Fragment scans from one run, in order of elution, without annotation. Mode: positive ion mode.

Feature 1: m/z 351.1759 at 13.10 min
++++ (above 60% of base peak): [235.0918 293.1335 351.1758]
+++ (25-60%): [123.0391 179.0658 193.0806 209.0770 233.1112 237.1086 349.1938]
++ (5-25%): [137.0562 165.0507 181.0800 235.1280 291.1156 293.1651 294.1388 349.1625]

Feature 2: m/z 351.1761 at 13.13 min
++++ (above 60% of base peak): [293.1335]
+++ (25-60%): [123.0406 193.0810 223.0924 235.0922 237.1083 349.1621 349.1960 351.1733]
++ (5-25%): [179.0640 181.0820 209.0752 221.1127 235.1265 249.1084 265.1385 291.1164 291.1520]

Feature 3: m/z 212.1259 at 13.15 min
++++ (above 60% of base peak): [96.0786 110.0947]
+++ (25-60%): [93.0681 111.0787 112.0740]
++ (5-25%): [77.0374 91.0524 94.0635 95.0714 97.0619 123.0777 128.1046 135.0772 137.0940 152.1045 153.0887 154.0837 212.1271]

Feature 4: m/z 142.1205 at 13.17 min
++++ (above 60% of base peak): [62.9282 121.9643]
+++ (25-60%): [103.9548 131.9593]
++ (5-25%): [83.0821 100.1097 142.1208]
+ (below 5%): [99.0896]

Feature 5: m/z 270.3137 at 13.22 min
++++ (above 60% of base peak): [270.3137]
+++ (25-60%): [186.2198]
++ (5-25%): [102.1272 115.9599 116.9700 126.9668 128.9596 154.9775 168.9846 172.9871 186.9650 187.2223 191.0009 254.2454]
+ (below 5%): [86.0575 97.9655 142.9747 148.0872]

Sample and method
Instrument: maXis
This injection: blank injection
Study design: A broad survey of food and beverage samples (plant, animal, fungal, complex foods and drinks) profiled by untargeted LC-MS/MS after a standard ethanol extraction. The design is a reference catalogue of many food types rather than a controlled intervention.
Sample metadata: method: C18 reverse phase UHPLC, ESI positive, Bruker maXis impact HD
Data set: GFOP - Food - Beverage - Data set 1
